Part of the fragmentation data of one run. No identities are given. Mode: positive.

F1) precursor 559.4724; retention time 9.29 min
85.1019 (35%)
111.1171 (36%)
117.0913 (55%)
169.1932 (31%)
233.1159 (68%)
311.3295 (61%)
331.2108 (40%)
369.3712 (32%)
371.2389 (69%)
389.2454 (48%)
429.2771 (53%)
447.2936 (46%)
505.3342 (100%)
539.4336 (40%)

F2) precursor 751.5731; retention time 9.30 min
115.1117 (36%)
117.0908 (28%)
173.1535 (100%)
174.1569 (9%)
175.1325 (13%)
185.1330 (7%)
214.1543 (9%)
231.1951 (28%)
233.1739 (21%)
289.2364 (11%)
311.2194 (7%)
369.2610 (7%)
371.2398 (11%)
429.2810 (10%)

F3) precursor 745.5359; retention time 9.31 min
115.1112 (61%)
117.0912 (38%)
173.1533 (100%)
174.1560 (19%)
175.1323 (25%)
231.1949 (32%)
233.1754 (18%)
309.2772 (39%)
310.2799 (12%)
369.2589 (14%)
371.2374 (18%)
429.2805 (20%)
487.3258 (13%)
743.5349 (14%)

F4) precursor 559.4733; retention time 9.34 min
85.1014 (35%)
117.0908 (51%)
233.1165 (56%)
253.2936 (39%)
369.3690 (43%)
371.2401 (69%)
373.2611 (56%)
389.2556 (42%)
429.2841 (100%)
431.2995 (99%)
439.3534 (35%)
447.2948 (70%)
487.3287 (44%)
505.3359 (73%)

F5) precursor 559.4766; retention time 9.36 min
117.0923 (83%)
169.1968 (46%)
233.1152 (50%)
254.2833 (40%)
369.3727 (49%)
371.2391 (86%)
373.2513 (51%)
429.2864 (94%)
439.3430 (57%)
447.2935 (66%)
487.3312 (50%)
497.3846 (52%)
505.3400 (100%)
539.4293 (69%)

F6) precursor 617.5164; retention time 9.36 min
97.1032 (19%)
115.0754 (19%)
181.1005 (19%)
183.2149 (28%)
197.2238 (19%)
227.2017 (65%)
255.2324 (21%)
307.1881 (100%)
319.1884 (25%)
321.1935 (18%)
429.2855 (22%)
553.4484 (19%)
615.4684 (22%)
615.5727 (25%)

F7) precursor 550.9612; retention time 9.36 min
117.0907 (68%)
123.0396 (40%)
127.1490 (44%)
131.0840 (42%)
298.3470 (61%)
333.1701 (41%)
373.2622 (52%)
493.2592 (43%)
516.4590 (42%)
525.4232 (53%)
539.4226 (49%)
547.4371 (50%)
548.4382 (100%)
549.4116 (66%)

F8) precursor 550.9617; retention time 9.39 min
105.1124 (44%)
123.0397 (45%)
158.9645 (44%)
159.0850 (45%)
168.1345 (44%)
170.0300 (55%)
175.1355 (76%)
299.3501 (52%)
371.2383 (67%)
429.2846 (84%)
547.4319 (44%)
548.3443 (52%)
548.4318 (55%)
549.4178 (100%)

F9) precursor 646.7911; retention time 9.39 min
117.0910 (72%)
233.1779 (50%)
255.2333 (46%)
313.2000 (36%)
317.1739 (38%)
333.1666 (39%)
361.2340 (95%)
380.2534 (53%)
389.2548 (86%)
447.2418 (47%)
447.2924 (82%)
505.3374 (77%)
563.3773 (91%)
621.4236 (100%)

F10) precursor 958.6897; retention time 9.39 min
117.0923 (50%)
157.1241 (47%)
175.1346 (36%)
186.1253 (37%)
233.1737 (100%)
291.2155 (44%)
447.2954 (62%)
563.3819 (49%)
621.4199 (44%)
679.4634 (41%)
737.5080 (53%)
911.6337 (40%)
956.6888 (42%)
958.6862 (54%)

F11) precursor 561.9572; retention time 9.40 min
85.1034 (43%)
117.0921 (69%)
273.1700 (44%)
311.3343 (40%)
331.2113 (53%)
371.2467 (65%)
373.2636 (41%)
429.2859 (67%)
431.2976 (60%)
447.2961 (86%)
489.3365 (61%)
505.3407 (100%)
559.4347 (53%)
559.5222 (76%)

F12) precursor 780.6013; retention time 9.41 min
115.1130 (21%)
117.0918 (25%)
173.1548 (100%)
175.1352 (16%)
185.1353 (8%)
231.1982 (34%)
233.1786 (32%)
289.2405 (13%)
371.2453 (14%)
427.3078 (10%)
429.2883 (15%)
485.3476 (9%)
487.3300 (9%)
777.5731 (10%)

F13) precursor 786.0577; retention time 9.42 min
115.1132 (5%)
117.0921 (3%)
173.1554 (16%)
174.1599 (3%)
185.1371 (3%)
231.1966 (6%)
311.2228 (2%)
369.2628 (4%)
371.2444 (4%)
427.3073 (3%)
429.2859 (5%)
487.3264 (4%)
783.5753 (3%)
786.0606 (100%)

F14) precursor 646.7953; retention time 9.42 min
175.1346 (30%)
221.1531 (25%)
225.0739 (26%)
313.1977 (39%)
348.2371 (25%)
359.2250 (26%)
361.2390 (37%)
389.2530 (60%)
447.2943 (100%)
448.2973 (28%)
505.3380 (44%)
545.3728 (30%)
563.3807 (46%)
621.4187 (33%)

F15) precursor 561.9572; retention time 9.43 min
85.1023 (37%)
117.0909 (56%)
227.2014 (100%)
331.2159 (46%)
371.2413 (60%)
373.2606 (70%)
389.2523 (94%)
429.2860 (58%)
431.3055 (74%)
447.2976 (55%)
489.3381 (38%)
505.3409 (61%)
559.4408 (50%)
559.5221 (44%)

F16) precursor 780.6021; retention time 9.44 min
115.1126 (34%)
117.0922 (31%)
173.1553 (100%)
174.1590 (9%)
175.1353 (17%)
227.2029 (7%)
231.1973 (31%)
233.1761 (22%)
289.2389 (8%)
291.2197 (7%)
311.2219 (8%)
369.2643 (10%)
371.2439 (8%)
429.2853 (13%)

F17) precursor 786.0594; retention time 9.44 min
115.1127 (5%)
117.0924 (3%)
173.1553 (10%)
174.1580 (2%)
185.1366 (3%)
214.1569 (3%)
231.1982 (5%)
289.2401 (1%)
311.2212 (2%)
369.2634 (2%)
371.2424 (2%)
429.2868 (3%)
445.3170 (2%)
786.0597 (100%)

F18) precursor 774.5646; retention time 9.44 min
115.1128 (59%)
117.0930 (49%)
173.1549 (100%)
174.1597 (22%)
175.1354 (17%)
231.1986 (40%)
232.2021 (17%)
233.1756 (55%)
311.2237 (18%)
371.2460 (23%)
429.2932 (25%)
485.3488 (21%)
771.5669 (25%)
774.5613 (20%)

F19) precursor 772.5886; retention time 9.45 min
115.1140 (41%)
117.0927 (26%)
173.1556 (100%)
174.1590 (17%)
175.1348 (18%)
231.1963 (30%)
233.1778 (28%)
262.2555 (11%)
313.2024 (13%)
371.2462 (11%)
411.3650 (10%)
487.3174 (9%)
769.5717 (12%)
770.5634 (14%)

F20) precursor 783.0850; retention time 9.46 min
115.1135 (39%)
117.0932 (29%)
173.1564 (100%)
174.1599 (13%)
175.1358 (12%)
185.1378 (15%)
214.1579 (18%)
231.1989 (40%)
233.1787 (18%)
289.2426 (14%)
311.2239 (10%)
369.2673 (8%)
371.2461 (10%)
429.2899 (15%)

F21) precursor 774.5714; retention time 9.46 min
115.1139 (24%)
117.0931 (29%)
173.1567 (100%)
175.1350 (16%)
231.1988 (27%)
232.2010 (9%)
233.1781 (18%)
234.1787 (9%)
262.2541 (10%)
311.2252 (10%)
371.2474 (10%)
429.2900 (18%)
771.5787 (13%)
774.5759 (16%)

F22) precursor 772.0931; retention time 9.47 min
115.1145 (42%)
117.0928 (25%)
173.1559 (100%)
174.1580 (12%)
175.1358 (11%)
231.1990 (25%)
233.1787 (16%)
234.1797 (11%)
262.2591 (32%)
289.2440 (11%)
429.2885 (13%)
445.3174 (11%)
769.5740 (20%)
770.5729 (11%)

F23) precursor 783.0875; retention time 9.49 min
115.1137 (39%)
117.0932 (30%)
173.1567 (100%)
174.1614 (13%)
175.1366 (12%)
185.1377 (16%)
214.1593 (16%)
231.1997 (34%)
233.1786 (19%)
243.1808 (9%)
289.2422 (11%)
369.2680 (10%)
371.2473 (12%)
429.2903 (14%)

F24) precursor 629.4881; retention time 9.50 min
261.1482 (4%)
283.2689 (7%)
284.2787 (3%)
317.1780 (100%)
318.1805 (11%)
319.1854 (2%)
345.2095 (3%)
347.2274 (4%)
375.2609 (5%)
626.5179 (5%)
627.4790 (2%)
627.5219 (3%)
629.4849 (26%)

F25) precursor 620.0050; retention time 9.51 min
85.1034 (25%)
117.0926 (34%)
175.1354 (18%)
227.2047 (100%)
228.2073 (23%)
253.2934 (22%)
311.3361 (36%)
369.3789 (35%)
429.2893 (33%)
447.3025 (29%)
487.3334 (30%)
505.3383 (26%)
563.3853 (24%)
565.4912 (27%)

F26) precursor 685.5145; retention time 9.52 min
317.1799 (16%)
361.2416 (12%)
375.2183 (6%)
377.2365 (7%)
401.2382 (100%)
401.3221 (6%)
402.2412 (24%)
403.2525 (13%)
431.3013 (6%)
645.4597 (6%)
682.5818 (19%)
683.5039 (8%)
683.5723 (11%)
685.5153 (42%)

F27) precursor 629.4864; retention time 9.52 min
233.1167 (8%)
283.2682 (66%)
284.2718 (11%)
317.1804 (100%)
318.1801 (23%)
319.1946 (10%)
345.2083 (11%)
347.2270 (28%)
471.3846 (11%)
530.3941 (8%)
626.5165 (17%)
627.4627 (12%)
627.5200 (12%)
629.4868 (47%)

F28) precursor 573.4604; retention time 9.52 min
158.9691 (5%)
183.0604 (5%)
227.2035 (24%)
233.1191 (100%)
234.1232 (28%)
235.1274 (6%)
261.1516 (7%)
262.1494 (6%)
263.1681 (12%)
277.1782 (5%)
291.1997 (16%)
292.1991 (5%)
329.1597 (6%)
573.4568 (35%)

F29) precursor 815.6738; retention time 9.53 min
85.1009 (15%)
146.0942 (11%)
149.1015 (11%)
173.1592 (17%)
214.1602 (18%)
267.1321 (14%)
501.2993 (29%)
529.3263 (16%)
531.3409 (12%)
785.5615 (65%)
786.0679 (53%)
812.5842 (14%)
813.5997 (57%)
815.6752 (100%)

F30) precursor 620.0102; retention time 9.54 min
85.1026 (37%)
117.0956 (76%)
227.2066 (100%)
233.1798 (85%)
253.2953 (71%)
311.3390 (68%)
369.3818 (77%)
371.2506 (74%)
429.2939 (75%)
431.3106 (45%)
447.3030 (40%)
563.3937 (64%)
564.3984 (42%)
617.4830 (41%)

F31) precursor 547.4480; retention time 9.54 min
95.0840 (4%)
181.0892 (4%)
217.1269 (4%)
263.1685 (100%)
263.2162 (4%)
263.3308 (4%)
264.1732 (20%)
265.1705 (4%)
313.1854 (5%)
405.2255 (3%)
545.3773 (4%)
545.4125 (5%)
545.4259 (5%)
547.4448 (27%)

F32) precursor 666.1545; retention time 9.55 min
117.0951 (17%)
175.1367 (16%)
309.2894 (17%)
311.3045 (17%)
313.2077 (18%)
380.2538 (16%)
385.2433 (17%)
389.2615 (17%)
447.3043 (23%)
505.3443 (25%)
563.3958 (16%)
621.4321 (19%)
663.5725 (100%)
664.5758 (62%)

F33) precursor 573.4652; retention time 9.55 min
156.1211 (8%)
227.2064 (41%)
228.2018 (12%)
233.1206 (100%)
234.1255 (22%)
235.1262 (9%)
261.1541 (13%)
263.1699 (50%)
283.2643 (12%)
291.2007 (27%)
317.1769 (9%)
319.1946 (13%)
571.4440 (14%)
573.4628 (42%)

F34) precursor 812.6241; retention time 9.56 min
115.1155 (29%)
117.0945 (15%)
173.1593 (100%)
227.2089 (20%)
231.2036 (27%)
232.2030 (18%)
233.1836 (33%)
283.2739 (25%)
429.2949 (16%)
487.3430 (18%)
501.2963 (15%)
785.5703 (18%)
786.0708 (15%)
809.5996 (15%)

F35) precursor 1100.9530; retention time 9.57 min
97.1060 (17%)
117.0957 (63%)
127.1542 (28%)
155.1856 (25%)
169.2010 (27%)
175.1413 (24%)
183.2149 (29%)
197.2339 (17%)
233.1842 (29%)
253.2987 (69%)
311.3417 (97%)
369.3852 (100%)
427.4257 (22%)
1100.9539 (58%)

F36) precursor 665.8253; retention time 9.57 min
117.0946 (42%)
167.1124 (12%)
233.1863 (23%)
311.3068 (14%)
389.2667 (29%)
409.2792 (14%)
429.2933 (20%)
447.3093 (27%)
467.3217 (14%)
505.3529 (29%)
563.3970 (13%)
603.4282 (14%)
621.4403 (19%)
663.5766 (100%)

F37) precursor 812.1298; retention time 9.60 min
115.1174 (42%)
117.0960 (37%)
173.1615 (100%)
174.1648 (10%)
175.1409 (24%)
185.1412 (11%)
214.1637 (12%)
231.2052 (46%)
232.2090 (18%)
233.1852 (21%)
289.2500 (10%)
369.2769 (11%)
371.2578 (10%)
429.3057 (13%)

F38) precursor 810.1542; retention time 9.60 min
115.1171 (40%)
117.0965 (39%)
173.1612 (100%)
174.1646 (15%)
175.1415 (17%)
231.2056 (38%)
232.2100 (11%)
233.1866 (27%)
289.2488 (17%)
311.2332 (10%)
371.2555 (9%)
387.2877 (9%)
429.3041 (12%)
503.3793 (9%)

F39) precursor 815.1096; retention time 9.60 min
115.1164 (6%)
117.0962 (3%)
173.1613 (16%)
174.1671 (3%)
185.1411 (3%)
231.2054 (4%)
233.1837 (2%)
255.1692 (3%)
283.2745 (2%)
347.2931 (2%)
369.2763 (3%)
371.2565 (5%)
429.3017 (5%)
815.1087 (100%)

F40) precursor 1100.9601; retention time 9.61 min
117.0960 (73%)
141.1719 (31%)
169.2038 (39%)
175.1396 (55%)
183.2192 (24%)
197.2329 (26%)
253.3011 (71%)
269.2955 (24%)
311.3442 (67%)
312.3513 (36%)
369.3898 (86%)
370.3952 (31%)
427.4340 (37%)
1100.9642 (100%)

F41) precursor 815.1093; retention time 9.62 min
115.1167 (5%)
117.0975 (2%)
173.1613 (14%)
174.1652 (2%)
185.1423 (3%)
214.1640 (4%)
231.2055 (6%)
243.1861 (3%)
289.2505 (3%)
369.2790 (2%)
371.2578 (5%)
387.2876 (2%)
429.3022 (4%)
815.1091 (100%)

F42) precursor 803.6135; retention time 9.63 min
115.1172 (37%)
117.0959 (34%)
173.1612 (100%)
174.1683 (25%)
231.2057 (30%)
233.1839 (26%)
289.2529 (21%)
311.2353 (16%)
369.2855 (16%)
429.3007 (20%)
503.3744 (17%)
717.5350 (13%)
800.0728 (13%)
801.6190 (24%)

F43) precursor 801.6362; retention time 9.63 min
115.1175 (34%)
117.0962 (46%)
173.1613 (100%)
174.1654 (16%)
175.1410 (19%)
231.2053 (44%)
233.1862 (37%)
283.2834 (15%)
371.2592 (23%)
387.2965 (15%)
429.2992 (30%)
487.3359 (15%)
799.5966 (21%)
799.6407 (35%)

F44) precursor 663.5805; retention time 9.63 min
309.2917 (12%)
311.3058 (9%)
348.2350 (6%)
351.2432 (7%)
389.2657 (8%)
409.2875 (6%)
438.3128 (9%)
447.3116 (9%)
496.3486 (7%)
563.4036 (10%)
621.4497 (10%)
661.4669 (7%)
661.5328 (13%)
663.5831 (100%)

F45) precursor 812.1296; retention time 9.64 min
115.1170 (47%)
117.0960 (31%)
173.1615 (100%)
174.1644 (13%)
175.1406 (11%)
185.1423 (14%)
214.1648 (23%)
231.2056 (41%)
233.1851 (24%)
243.1864 (10%)
289.2491 (16%)
369.2773 (10%)
371.2561 (11%)
429.3022 (14%)

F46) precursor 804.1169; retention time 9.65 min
115.1171 (60%)
116.1207 (16%)
117.0969 (30%)
173.1608 (100%)
175.1402 (32%)
231.2068 (26%)
233.1844 (23%)
289.2557 (16%)
311.2332 (22%)
369.2751 (18%)
371.2603 (17%)
429.3002 (20%)
801.6283 (23%)
802.6083 (17%)

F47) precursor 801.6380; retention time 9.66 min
115.1175 (24%)
117.0964 (36%)
173.1606 (100%)
174.1648 (11%)
175.1394 (15%)
231.2052 (30%)
233.1833 (34%)
255.1684 (11%)
289.2512 (11%)
371.2591 (9%)
429.3036 (9%)
543.4127 (9%)
735.5651 (9%)
799.6100 (24%)

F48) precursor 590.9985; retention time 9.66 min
149.0688 (45%)
151.1525 (35%)
157.0334 (34%)
278.1908 (35%)
283.2314 (51%)
283.2754 (100%)
298.1850 (35%)
311.3415 (65%)
327.3532 (33%)
363.1951 (33%)
410.7958 (37%)
511.4138 (44%)
565.5014 (43%)
589.4652 (52%)

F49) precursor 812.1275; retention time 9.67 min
115.1165 (45%)
117.0961 (27%)
173.1608 (100%)
174.1645 (14%)
175.1406 (11%)
185.1412 (14%)
214.1642 (16%)
231.2049 (35%)
233.1841 (17%)
243.1862 (9%)
289.2490 (11%)
371.2564 (11%)
429.2996 (12%)
487.3454 (9%)

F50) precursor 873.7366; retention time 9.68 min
151.1178 (1%)
183.2221 (2%)
221.1272 (2%)
253.2963 (1%)
307.2746 (2%)
308.2782 (1%)
814.6030 (3%)
815.1133 (3%)
815.6100 (2%)
860.6515 (2%)
869.6947 (2%)
870.6818 (2%)
871.7090 (3%)
873.7374 (100%)

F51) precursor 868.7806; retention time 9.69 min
111.1210 (18%)
117.0955 (35%)
141.1713 (22%)
155.1879 (23%)
169.2017 (21%)
227.2081 (27%)
253.2987 (59%)
254.3032 (21%)
255.2429 (25%)
311.3416 (100%)
312.3441 (27%)
369.3888 (90%)
427.4311 (18%)
868.7793 (52%)

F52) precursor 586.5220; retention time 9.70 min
283.2759 (6%)
331.2289 (3%)
583.5154 (100%)
584.5180 (86%)
586.5237 (5%)

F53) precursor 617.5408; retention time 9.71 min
85.1046 (33%)
117.0957 (100%)
175.1400 (31%)
183.2149 (36%)
233.1844 (57%)
253.3002 (59%)
309.2916 (40%)
311.3433 (48%)
369.3868 (78%)
429.2986 (38%)
431.3152 (38%)
487.3396 (32%)
505.3518 (31%)
563.4000 (48%)

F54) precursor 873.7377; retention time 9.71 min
85.1058 (1%)
111.1230 (1%)
183.2196 (1%)
233.1855 (1%)
253.2953 (1%)
254.3031 (1%)
255.2433 (1%)
307.2744 (2%)
351.1842 (1%)
369.3863 (1%)
815.1047 (1%)
870.6783 (1%)
871.6884 (2%)
873.7374 (100%)

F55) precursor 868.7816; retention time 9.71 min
111.1215 (22%)
117.0954 (57%)
127.1552 (26%)
155.1866 (16%)
169.2021 (21%)
183.2186 (24%)
197.2339 (21%)
253.2988 (58%)
311.3430 (100%)
312.3488 (17%)
369.3864 (80%)
370.3913 (25%)
427.4302 (21%)
868.7778 (39%)

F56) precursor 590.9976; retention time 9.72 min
227.2085 (18%)
283.2749 (100%)
284.2802 (29%)
305.1582 (15%)
330.1795 (15%)
373.2749 (16%)
429.2996 (19%)
505.3508 (15%)
539.4474 (17%)
546.3842 (16%)
563.4050 (31%)
588.4954 (27%)
589.3774 (18%)
589.4724 (27%)

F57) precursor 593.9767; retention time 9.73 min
85.1031 (4%)
101.0648 (4%)
163.1141 (4%)
209.0786 (4%)
283.2709 (8%)
309.1816 (5%)
373.2692 (5%)
389.2669 (4%)
421.2079 (5%)
447.3102 (4%)
505.3539 (6%)
564.3908 (4%)
591.4795 (21%)
593.9745 (100%)

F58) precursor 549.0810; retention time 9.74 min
113.0639 (59%)
115.1159 (55%)
149.1102 (55%)
173.1629 (100%)
175.8799 (55%)
261.1674 (55%)
305.9554 (57%)
308.1085 (59%)
313.1346 (57%)
389.2825 (59%)
443.3230 (57%)
447.3027 (57%)
495.8615 (62%)
505.3504 (66%)

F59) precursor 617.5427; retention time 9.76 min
85.1043 (71%)
97.1071 (36%)
117.0959 (100%)
233.1855 (74%)
253.3001 (77%)
309.2907 (39%)
311.3457 (88%)
369.3859 (86%)
389.2668 (32%)
429.3015 (68%)
431.3145 (65%)
487.3433 (48%)
563.4007 (76%)
565.5027 (32%)

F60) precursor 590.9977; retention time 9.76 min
113.1380 (20%)
233.1854 (29%)
253.2987 (26%)
283.2753 (100%)
284.2790 (23%)
310.3286 (19%)
371.2563 (22%)
389.2741 (21%)
429.2984 (34%)
447.3174 (35%)
505.3503 (35%)
563.4006 (18%)
588.5801 (31%)
589.4720 (26%)

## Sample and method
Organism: Homo sapiens
Mass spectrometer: maXis
Side: Right
Extract: methanol 100%
Material: hand skin swab
Treatment: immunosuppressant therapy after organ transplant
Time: lab visit
Clinical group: transplant recipients, chronic illness
Method: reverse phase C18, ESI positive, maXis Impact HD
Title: ImmunosuppressantStudy Skin mzXML PUBLIC
